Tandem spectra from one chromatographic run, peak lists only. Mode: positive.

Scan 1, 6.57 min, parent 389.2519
BEGIN PEAKS
389.254 / 100%
387.240 / 52%
254.908 / 4%
329.188 / 3%
END PEAKS

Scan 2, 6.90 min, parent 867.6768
BEGIN PEAKS
129.114 / 100%
120.093 / 65%
110.086 / 40%
159.099 / 32%
201.132 / 27%
259.109 / 25%
229.093 / 24%
231.120 / 23%
187.150 / 22%
300.126 / 20%
101.085 / 18%
173.136 / 17%
447.188 / 17%
114.070 / 16%
181.105 / 16%
130.118 / 16%
255.121 / 16%
328.226 / 15%
327.171 / 14%
298.166 / 14%
249.131 / 13%
366.181 / 13%
208.118 / 13%
264.123 / 13%
167.114 / 13%
195.105 / 13%
313.146 / 13%
136.086 / 13%
END PEAKS

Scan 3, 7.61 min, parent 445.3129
BEGIN PEAKS
445.315 / 100%
293.114 / 13%
443.275 / 10%
125.116 / 7%
236.938 / 6%
303.707 / 6%
184.081 / 5%
END PEAKS

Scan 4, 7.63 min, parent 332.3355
BEGIN PEAKS
332.338 / 100%
240.279 / 70%
91.071 / 41%
241.279 / 17%
330.336 / 7%
177.028 / 7%
241.117 / 6%
END PEAKS

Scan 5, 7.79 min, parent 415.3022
BEGIN PEAKS
415.304 / 100%
413.260 / 11%
249.083 / 5%
154.958 / 2%
185.004 / 2%
412.322 / 2%
367.202 / 2%
371.240 / 1%
END PEAKS

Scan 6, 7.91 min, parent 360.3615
BEGIN PEAKS
360.365 / 100%
268.307 / 86%
91.070 / 27%
269.311 / 8%
357.262 / 6%
274.325 / 3%
92.071 / 3%
358.290 / 2%
END PEAKS

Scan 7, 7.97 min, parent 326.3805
BEGIN PEAKS
326.383 / 100%
186.233 / 16%
230.893 / 3%
184.210 / 2%
END PEAKS

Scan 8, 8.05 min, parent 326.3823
BEGIN PEAKS
326.384 / 100%
186.234 / 6%
187.242 / 4%
153.012 / 4%
310.333 / 3%
171.025 / 2%
END PEAKS

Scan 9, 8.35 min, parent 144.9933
BEGIN PEAKS
122.039 / 100%
124.041 / 40%
132.041 / 23%
104.025 / 14%
123.047 / 6%
106.020 / 6%
134.042 / 4%
END PEAKS

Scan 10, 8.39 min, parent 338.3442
BEGIN PEAKS
321.634 / 100%
107.207 / 99%
303.612 / 95%
100.190 / 83%
95.194 / 81%
296.623 / 79%
114.220 / 77%
135.264 / 60%
320.649 / 54%
93.176 / 48%
205.410 / 45%
109.228 / 44%
97.210 / 42%
322.642 / 40%
254.514 / 38%
261.522 / 38%
END PEAKS

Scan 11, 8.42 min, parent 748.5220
BEGIN PEAKS
385.656 / 100%
746.207 / 58%
386.665 / 31%
387.668 / 12%
606.142 / 11%
745.719 / 10%
125.137 / 10%
745.592 / 9%
607.152 / 8%
746.591 / 7%
443.249 / 6%
745.230 / 6%
605.126 / 5%
409.655 / 5%
745.891 / 5%
608.115 / 4%
155.178 / 4%
421.716 / 4%
604.143 / 4%
END PEAKS

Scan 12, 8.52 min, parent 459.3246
BEGIN PEAKS
299.365 / 100%
283.323 / 98%
281.341 / 95%
267.307 / 55%
300.375 / 45%
301.366 / 45%
285.330 / 36%
284.323 / 29%
457.775 / 22%
286.338 / 21%
269.302 / 20%
211.251 / 19%
266.295 / 18%
268.311 / 17%
265.289 / 14%
193.214 / 11%
282.344 / 11%
287.329 / 8%
288.334 / 7%
271.296 / 7%
END PEAKS

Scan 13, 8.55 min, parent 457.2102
BEGIN PEAKS
281.337 / 100%
299.365 / 90%
283.320 / 59%
285.334 / 52%
267.306 / 43%
300.367 / 35%
282.338 / 24%
265.292 / 13%
269.310 / 13%
301.357 / 13%
284.320 / 12%
268.307 / 11%
286.338 / 8%
211.256 / 6%
287.335 / 6%
271.272 / 5%
266.290 / 4%
454.761 / 4%
227.254 / 4%
303.335 / 3%
421.315 / 3%
193.220 / 2%
225.279 / 2%
302.345 / 2%
END PEAKS

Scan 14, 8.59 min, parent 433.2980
BEGIN PEAKS
179.187 / 100%
229.238 / 83%
213.226 / 65%
195.199 / 55%
197.212 / 47%
431.702 / 41%
215.211 / 39%
165.160 / 34%
181.171 / 30%
180.188 / 27%
247.268 / 26%
199.199 / 22%
211.210 / 18%
230.237 / 13%
198.214 / 12%
201.202 / 11%
231.242 / 11%
214.228 / 10%
216.209 / 10%
200.198 / 9%
212.207 / 9%
166.160 / 9%
217.222 / 9%
196.198 / 7%
233.236 / 6%
183.181 / 5%
430.752 / 5%
430.869 / 5%
END PEAKS

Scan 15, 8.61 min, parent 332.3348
BEGIN PEAKS
240.515 / 100%
241.521 / 30%
91.161 / 26%
273.444 / 10%
329.517 / 10%
END PEAKS

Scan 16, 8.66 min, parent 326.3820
BEGIN PEAKS
186.415 / 100%
187.423 / 23%
324.558 / 21%
END PEAKS

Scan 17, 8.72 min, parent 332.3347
BEGIN PEAKS
91.159 / 100%
240.516 / 91%
241.521 / 45%
329.533 / 17%
END PEAKS

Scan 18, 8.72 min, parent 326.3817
BEGIN PEAKS
186.414 / 100%
END PEAKS

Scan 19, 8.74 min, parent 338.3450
BEGIN PEAKS
303.615 / 100%
321.641 / 74%
97.212 / 66%
121.237 / 57%
107.207 / 53%
114.221 / 49%
111.210 / 48%
296.632 / 41%
135.264 / 40%
95.194 / 39%
254.537 / 36%
93.180 / 30%
97.173 / 30%
100.192 / 28%
265.525 / 27%
247.497 / 26%
320.653 / 18%
END PEAKS

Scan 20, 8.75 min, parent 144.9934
BEGIN PEAKS
122.100 / 100%
124.101 / 26%
132.107 / 23%
104.072 / 16%
134.103 / 6%
105.075 / 3%
END PEAKS

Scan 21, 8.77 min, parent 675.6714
BEGIN PEAKS
674.129 / 100%
673.113 / 51%
672.128 / 44%
338.686 / 43%
339.686 / 24%
462.306 / 20%
505.794 / 19%
672.599 / 15%
511.731 / 14%
673.619 / 14%
END PEAKS

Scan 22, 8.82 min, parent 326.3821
BEGIN PEAKS
186.419 / 100%
END PEAKS

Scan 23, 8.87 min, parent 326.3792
BEGIN PEAKS
186.421 / 100%
184.414 / 80%
269.432 / 73%
END PEAKS

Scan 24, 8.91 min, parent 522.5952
BEGIN PEAKS
519.847 / 100%
520.846 / 40%
520.366 / 8%
507.931 / 7%
END PEAKS

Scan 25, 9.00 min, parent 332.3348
BEGIN PEAKS
240.512 / 100%
91.160 / 38%
241.519 / 22%
92.161 / 13%
329.514 / 10%
END PEAKS

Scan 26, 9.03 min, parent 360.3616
BEGIN PEAKS
268.572 / 100%
91.160 / 31%
269.585 / 16%
357.618 / 15%
227.255 / 12%
313.517 / 10%
358.629 / 8%
311.503 / 7%
315.482 / 4%
END PEAKS

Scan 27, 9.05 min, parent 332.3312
BEGIN PEAKS
240.514 / 100%
91.161 / 32%
241.514 / 24%
329.519 / 12%
259.414 / 11%
90.817 / 11%
273.445 / 9%
242.520 / 6%
END PEAKS

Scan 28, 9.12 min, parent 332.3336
BEGIN PEAKS
240.515 / 100%
241.523 / 56%
91.157 / 42%
329.525 / 27%
200.088 / 16%
END PEAKS

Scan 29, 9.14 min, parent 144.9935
BEGIN PEAKS
122.100 / 100%
132.104 / 56%
104.074 / 38%
124.101 / 36%
134.107 / 10%
123.109 / 4%
106.069 / 4%
END PEAKS

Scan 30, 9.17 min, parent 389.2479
BEGIN PEAKS
387.632 / 100%
317.520 / 45%
287.429 / 20%
233.313 / 16%
END PEAKS

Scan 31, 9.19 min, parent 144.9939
BEGIN PEAKS
122.099 / 100%
124.098 / 38%
104.073 / 14%
132.106 / 14%
134.104 / 12%
106.070 / 6%
123.102 / 4%
END PEAKS

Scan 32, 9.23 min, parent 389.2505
BEGIN PEAKS
387.642 / 100%
289.448 / 23%
END PEAKS

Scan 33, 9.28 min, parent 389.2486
BEGIN PEAKS
387.636 / 100%
END PEAKS

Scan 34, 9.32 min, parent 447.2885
BEGIN PEAKS
445.739 / 100%
444.876 / 6%
444.765 / 3%
END PEAKS

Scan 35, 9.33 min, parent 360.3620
BEGIN PEAKS
268.567 / 100%
91.159 / 39%
269.575 / 31%
358.621 / 15%
357.610 / 14%
313.514 / 10%
358.859 / 9%
266.535 / 9%
255.403 / 7%
358.705 / 7%
314.496 / 7%
END PEAKS

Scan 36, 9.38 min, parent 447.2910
BEGIN PEAKS
445.745 / 100%
444.898 / 5%
149.178 / 4%
445.404 / 3%
END PEAKS

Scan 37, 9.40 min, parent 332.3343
BEGIN PEAKS
240.515 / 100%
91.160 / 63%
241.518 / 34%
329.517 / 14%
END PEAKS

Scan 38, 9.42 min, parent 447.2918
BEGIN PEAKS
445.742 / 100%
444.756 / 7%
426.122 / 5%
443.759 / 3%
END PEAKS

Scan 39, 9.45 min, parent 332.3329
BEGIN PEAKS
240.511 / 100%
91.159 / 43%
241.522 / 36%
329.519 / 21%
330.647 / 15%
END PEAKS

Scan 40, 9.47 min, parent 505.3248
BEGIN PEAKS
505.328 / 100%
405.651 / 56%
458.727 / 56%
503.296 / 56%
501.807 / 53%
502.909 / 50%
END PEAKS

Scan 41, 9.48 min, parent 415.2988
BEGIN PEAKS
371.608 / 100%
313.513 / 61%
249.340 / 52%
413.690 / 25%
277.375 / 24%
345.518 / 23%
END PEAKS

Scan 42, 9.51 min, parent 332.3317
BEGIN PEAKS
240.509 / 100%
91.157 / 65%
241.517 / 34%
92.159 / 12%
58.891 / 8%
329.523 / 5%
END PEAKS

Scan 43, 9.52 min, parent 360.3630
BEGIN PEAKS
268.566 / 100%
91.158 / 38%
269.570 / 38%
357.612 / 28%
313.506 / 18%
339.498 / 9%
241.415 / 6%
END PEAKS

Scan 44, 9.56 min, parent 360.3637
BEGIN PEAKS
268.574 / 100%
91.158 / 29%
269.574 / 16%
313.502 / 13%
357.614 / 12%
303.437 / 10%
END PEAKS

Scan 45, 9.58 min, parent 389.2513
BEGIN PEAKS
387.646 / 100%
304.549 / 17%
138.203 / 13%
331.540 / 9%
END PEAKS

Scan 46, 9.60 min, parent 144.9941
BEGIN PEAKS
122.100 / 100%
132.105 / 38%
124.101 / 33%
104.074 / 27%
134.103 / 13%
106.076 / 7%
105.077 / 5%
123.104 / 4%
END PEAKS

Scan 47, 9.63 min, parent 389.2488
BEGIN PEAKS
387.636 / 100%
287.435 / 20%
317.478 / 18%
296.611 / 14%
END PEAKS

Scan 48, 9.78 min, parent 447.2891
BEGIN PEAKS
445.747 / 100%
444.749 / 4%
444.893 / 4%
215.241 / 4%
99.093 / 4%
END PEAKS

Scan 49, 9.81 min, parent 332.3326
BEGIN PEAKS
240.515 / 100%
91.161 / 54%
241.519 / 26%
329.528 / 18%
92.162 / 14%
330.542 / 10%
END PEAKS

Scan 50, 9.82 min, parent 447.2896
BEGIN PEAKS
445.750 / 100%
444.785 / 4%
277.307 / 2%
END PEAKS

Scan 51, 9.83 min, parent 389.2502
BEGIN PEAKS
387.643 / 100%
288.451 / 33%
296.634 / 20%
331.551 / 14%
END PEAKS

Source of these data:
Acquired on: micrOTOF-Q II
Run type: blank
Dataset: Determinants of Chagas disease progression
